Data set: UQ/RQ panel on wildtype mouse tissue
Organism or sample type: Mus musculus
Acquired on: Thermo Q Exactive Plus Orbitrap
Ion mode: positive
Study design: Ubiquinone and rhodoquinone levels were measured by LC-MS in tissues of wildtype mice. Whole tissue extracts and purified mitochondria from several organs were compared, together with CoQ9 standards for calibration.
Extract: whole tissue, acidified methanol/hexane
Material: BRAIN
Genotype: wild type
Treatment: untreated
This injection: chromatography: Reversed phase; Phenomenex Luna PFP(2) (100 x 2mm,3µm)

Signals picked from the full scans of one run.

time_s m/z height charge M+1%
272 862.666 9.7e5 1 58
272 620.600 6.7e5 1 51
272 840.691 4.8e5 1 55
272 732.551 3.7e5 1 43
272 805.643 3.2e5 - -
272 652.629 2.8e5 1 41
272 666.632 2.3e5 1 36
272 638.602 2.2e5 - -
272 607.390 2.1e5 - -
272 615.584 1.9e5 - -
272 703.550 1.7e5 1 62
272 691.516 1.6e5 1 58
272 633.636 1.5e5 - -
272 706.532 1.5e5 - -
272 844.650 1.5e5 - -
272 965.713 1.3e5 - -
272 665.628 1.3e5 - -
272 967.713 1.2e5 - -
273 846.679 2.9e6 1 55
273 786.694 1.3e6 - -
273 876.681 3.7e5 - -
273 758.573 3.3e5 - -
273 883.788 2.8e5 - -
273 774.627 2.5e5 - -
273 744.570 2.1e5 1 58
273 759.586 1.8e5 - -
273 872.748 1.8e5 1 86
273 748.619 1.2e5 - -
273 771.582 1.2e5 - -
273 825.701 2.0e6 - -
273 787.677 4.8e5 - -
273 644.636 3.9e5 1 41
273 603.526 3.7e5 1 37
273 686.558 3.4e5 1 59
273 897.747 3.0e5 1 64
273 857.762 2.9e5 - -
273 893.710 2.7e5 1 75
273 896.721 2.1e5 - -
273 705.528 1.6e5 - -
273 868.660 1.6e5 - -
273 917.704 1.6e5 - -
273 923.739 1.5e5 1 87
273 920.727 1.3e5 - -
273 943.716 1.2e5 - -
274 798.686 1.4e6 1 52
274 700.575 4.7e5 1 45
274 714.592 3.3e5 1 58
274 978.781 1.9e5 - -
274 618.615 1.8e5 - -
274 892.696 1.5e5 - -
274 952.778 1.4e5 1 63
274 820.662 9.5e5 1 49
274 788.664 9.0e5 1 50
274 610.631 4.6e5 - -
274 609.583 2.2e5 - -
274 639.499 1.8e5 - -
274 624.503 1.8e5 1 48
274 754.622 1.8e5 - -
274 960.761 1.7e5 - -
274 958.730 1.6e5 1 67
275 939.832 5.4e5 1 62
275 961.795 1.8e5 - -
275 932.722 1.6e5 1 71
275 962.787 1.5e5 - -
276 647.460 3.7e5 1 43
276 785.587 1.3e5 - -
279 920.746 1.4e5 1 82
279 860.701 1.4e5 - -
279 868.647 1.3e5 - -
280 924.271 5.0e5 1 84
281 623.387 6.9e5 1 42
281 696.474 1.3e5 1 48
282 663.455 3.2e7 1 46
282 680.480 1.2e7 1 47
282 708.511 9.3e6 1 49
282 736.542 3.3e6 1 50
282 685.435 2.4e6 1 45
282 750.522 1.3e6 1 54
282 607.391 1.0e6 1 39
282 762.559 5.9e5 1 53
282 975.769 2.2e5 1 58
282 663.220 2.1e5 1 49
282 722.514 2.1e5 1 45
282 663.689 2.0e5 1 47
282 906.721 1.6e5 1 85
282 807.405 1.3e5 1 53
282 774.556 1.2e5 - -
282 701.409 1.7e6 1 44
282 812.699 1.3e6 1 49
282 731.487 3.9e5 1 46
282 726.460 3.6e5 1 48
282 792.588 3.0e5 - -
282 892.693 1.5e5 - -
282 796.576 1.4e5 1 48
282 776.553 1.2e5 1 50
282 921.731 1.2e5 - -
283 794.692 4.5e5 1 54
284 834.685 2.4e6 1 52
284 820.670 2.2e5 - -
284 864.678 1.2e5 1 71
